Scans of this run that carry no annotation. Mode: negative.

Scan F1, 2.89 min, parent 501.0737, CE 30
59.014 768
101.894 367
107.927 353
199.170 692
284.974 490
325.030 354
353.040 563
501.076 999

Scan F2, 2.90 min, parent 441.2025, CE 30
59.014 32
357.014 29
396.298 29
397.302 28
406.063 23
425.077 132
441.204 999

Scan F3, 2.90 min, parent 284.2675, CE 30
57.035 104
59.014 122
284.268 999

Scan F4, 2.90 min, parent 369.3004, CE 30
59.014 257
128.869 297
203.837 207
287.292 224
369.305 999

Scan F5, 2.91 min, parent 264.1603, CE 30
74.816 185
90.678 201
129.504 186
144.766 184
154.719 196
264.161 999

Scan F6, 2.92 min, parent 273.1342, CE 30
50.899 222
59.014 728
75.895 235
87.009 399
213.077 719
273.136 999

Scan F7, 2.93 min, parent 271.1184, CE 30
87.009 426
271.121 999

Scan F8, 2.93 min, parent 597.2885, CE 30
63.584 945
88.092 780
119.139 819
497.443 999

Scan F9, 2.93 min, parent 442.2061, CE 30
61.988 35
76.105 36
78.919 48
93.116 42
121.030 74
166.185 44
384.236 36
442.206 999

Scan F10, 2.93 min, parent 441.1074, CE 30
59.014 763
337.739 327
396.296 999
397.303 535
425.077 938

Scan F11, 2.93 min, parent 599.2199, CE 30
87.009 355
123.094 290
145.051 999
193.923 324
297.245 663
596.205 303

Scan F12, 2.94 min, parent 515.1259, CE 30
59.014 557
61.988 422
213.150 745
225.005 690
241.995 465
293.072 999

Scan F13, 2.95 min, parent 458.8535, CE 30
59.014 684
61.988 54
78.919 652
80.917 999

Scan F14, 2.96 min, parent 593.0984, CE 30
121.843 683
277.892 645
293.249 999
335.256 591
354.954 671
526.328 521

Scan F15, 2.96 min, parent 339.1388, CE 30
159.183 945
335.336 999

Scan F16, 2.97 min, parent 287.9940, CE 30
59.014 999
84.899 69
227.973 145
274.892 63

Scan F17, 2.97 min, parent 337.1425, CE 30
71.460 830
131.160 852
250.639 999

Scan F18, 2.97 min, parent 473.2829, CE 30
59.014 55
125.129 12
127.076 23
473.283 999

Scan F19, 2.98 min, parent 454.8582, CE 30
59.014 371
61.988 60
67.939 40
78.919 999

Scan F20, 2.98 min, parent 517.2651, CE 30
59.014 838
97.066 666
117.056 593
134.048 480
215.092 999
303.307 530
404.791 477

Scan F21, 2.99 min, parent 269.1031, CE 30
112.099 616
225.223 999

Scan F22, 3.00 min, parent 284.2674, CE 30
59.014 118
183.451 89
209.302 84
219.489 94
284.268 999

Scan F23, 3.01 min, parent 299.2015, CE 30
59.014 464
87.009 252
217.002 999

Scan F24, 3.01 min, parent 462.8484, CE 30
59.014 553
61.988 569
80.917 999
157.179 154
217.003 244
220.894 180

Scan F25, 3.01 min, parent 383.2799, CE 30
59.014 533
61.988 896
115.069 517
116.047 489
134.145 517
251.083 455
271.808 449
289.935 490
332.290 434
383.276 999

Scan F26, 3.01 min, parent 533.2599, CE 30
59.014 999
113.061 802
145.050 778
320.103 775
428.715 851

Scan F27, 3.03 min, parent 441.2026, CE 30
61.988 986
121.030 611
233.745 743
250.922 737
441.206 999

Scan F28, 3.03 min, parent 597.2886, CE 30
77.202 999
81.843 909
96.253 819
228.286 883
424.439 981

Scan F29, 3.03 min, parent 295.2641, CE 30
72.995 120
295.265 999

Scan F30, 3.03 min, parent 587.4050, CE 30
246.955 72
288.292 999
289.299 75
379.188 77
513.370 194

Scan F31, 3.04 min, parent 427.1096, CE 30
59.014 999
129.055 153
278.199 145
367.088 917

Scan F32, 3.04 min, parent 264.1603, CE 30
75.661 233
97.233 261
113.801 246
203.397 289
264.161 999

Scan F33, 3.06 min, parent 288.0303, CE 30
59.014 999
121.981 72
203.972 85
227.973 125

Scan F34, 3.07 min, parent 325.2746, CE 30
69.047 147
215.102 153
281.246 156
325.278 999

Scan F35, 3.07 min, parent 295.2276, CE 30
98.525 565
295.228 999

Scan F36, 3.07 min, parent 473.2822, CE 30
59.014 89
229.079 20
473.283 999

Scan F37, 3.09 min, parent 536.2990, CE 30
61.988 333
125.144 197
281.248 999
359.838 217

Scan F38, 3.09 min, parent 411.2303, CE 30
51.901 249
59.014 999
222.764 284
282.162 281
341.865 265

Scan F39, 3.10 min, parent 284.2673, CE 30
54.074 87
59.014 139
284.267 999

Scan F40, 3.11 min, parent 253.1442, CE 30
209.156 999

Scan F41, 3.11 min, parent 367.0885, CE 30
56.964 144
75.098 144
140.927 134
350.917 155
367.089 999

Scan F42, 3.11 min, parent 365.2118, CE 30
95.899 257
101.960 277
150.990 999
365.210 551

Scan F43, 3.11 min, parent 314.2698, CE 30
59.014 579
70.030 730
225.222 274
266.251 246
314.274 999

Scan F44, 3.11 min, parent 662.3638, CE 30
91.020 383
91.066 311
141.017 999
170.023 317
592.442 319

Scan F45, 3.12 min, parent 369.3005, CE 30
54.974 159
59.014 350
254.300 155
369.305 999

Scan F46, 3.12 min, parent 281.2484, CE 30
281.183 8
281.249 999
281.312 5
281.330 7

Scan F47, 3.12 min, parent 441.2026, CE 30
59.014 53
64.882 24
132.149 27
341.230 25
397.300 30
441.203 999

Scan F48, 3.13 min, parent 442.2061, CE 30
61.989 138
324.756 104
357.280 117
442.206 999

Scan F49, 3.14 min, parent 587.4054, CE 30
69.061 208
173.485 208
192.658 183
288.293 999

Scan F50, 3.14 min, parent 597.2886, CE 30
71.125 999
73.359 736
97.066 878
106.368 711
142.466 712
160.585 783
378.489 725
434.086 750
564.564 658

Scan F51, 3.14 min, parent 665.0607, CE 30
115.040 923
129.154 914
145.051 999
332.414 974
548.519 880
620.529 891

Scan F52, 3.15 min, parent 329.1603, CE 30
59.014 999
87.009 305
143.071 324
329.164 665

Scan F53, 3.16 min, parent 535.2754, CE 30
69.998 783
98.085 679
113.224 999

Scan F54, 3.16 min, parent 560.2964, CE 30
206.808 68
281.249 999
478.295 135
515.709 66

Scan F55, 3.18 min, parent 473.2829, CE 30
59.014 193
141.848 47
355.192 47
454.195 49
473.283 999

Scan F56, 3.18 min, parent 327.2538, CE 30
59.014 357
269.980 137
309.243 289
327.256 999

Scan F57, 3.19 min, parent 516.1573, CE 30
56.899 236
61.988 999
166.089 235
166.134 240
279.765 230
294.074 237
323.253 223
398.731 225

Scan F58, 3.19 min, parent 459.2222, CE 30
57.035 407
59.014 999
97.066 409
112.986 418
244.749 413
269.245 411
459.228 603

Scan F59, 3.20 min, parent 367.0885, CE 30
77.025 101
82.980 92
323.261 135
351.059 188
367.090 999

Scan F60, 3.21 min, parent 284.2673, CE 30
59.014 129
64.984 86
84.054 97
87.009 99
223.185 90
284.267 999

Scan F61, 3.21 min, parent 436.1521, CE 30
59.014 685
121.030 369
330.740 90
436.153 999

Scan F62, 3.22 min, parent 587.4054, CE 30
224.069 100
288.292 999
289.296 54
513.369 523
514.372 40

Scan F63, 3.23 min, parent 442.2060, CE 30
59.014 49
328.205 32
330.200 32
442.207 999

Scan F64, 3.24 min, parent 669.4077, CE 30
130.310 43
141.017 999

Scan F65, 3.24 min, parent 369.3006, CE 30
59.014 249
118.904 152
247.255 154
369.305 999

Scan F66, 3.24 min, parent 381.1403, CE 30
91.022 492
97.856 101
140.983 108
159.084 999
190.006 106
207.023 94
223.883 107
274.814 114
325.828 101

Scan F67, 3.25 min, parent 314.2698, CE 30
57.035 28
59.014 266
70.030 679
86.025 72
87.009 111
225.222 316
254.249 114
266.249 273
282.244 133
286.275 194
314.273 999

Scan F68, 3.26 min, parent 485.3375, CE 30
59.014 145
168.186 50
171.937 52
288.293 999
288.330 84
485.337 70

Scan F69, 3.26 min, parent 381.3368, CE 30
91.022 348
99.030 55
159.085 767
299.202 123
381.340 999

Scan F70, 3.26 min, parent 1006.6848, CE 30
172.880 49
199.113 48
235.245 56
262.271 40
270.037 46
281.248 999
288.295 49
478.294 273

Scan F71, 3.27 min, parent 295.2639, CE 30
72.568 104
75.336 100
244.631 121
256.889 112
295.266 999

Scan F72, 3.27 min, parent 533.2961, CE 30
59.014 881
62.995 750
69.888 729
89.031 771
97.066 821
105.942 771
112.089 999
124.020 779
145.904 735
193.770 767
219.983 936
288.275 847
338.707 791
376.367 723
420.793 741
484.998 739
511.975 912
518.150 770

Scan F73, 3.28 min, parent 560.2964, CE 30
83.993 84
167.559 79
281.249 999

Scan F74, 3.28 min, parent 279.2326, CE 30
224.927 81
279.233 999

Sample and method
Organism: Caenorhabditis elegans
Mass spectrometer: Thermo Orbitrap ID-X Tribrid
Preparation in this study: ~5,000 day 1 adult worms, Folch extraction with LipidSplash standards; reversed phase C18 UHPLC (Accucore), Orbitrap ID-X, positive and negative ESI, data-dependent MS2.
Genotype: wild type
Method: negative mode lipidomics, C18
Material: whole worms (day 1 adults)
Medium: NGM plates with OP50, 51 mM NaCl
Time: day 1 adult
Title: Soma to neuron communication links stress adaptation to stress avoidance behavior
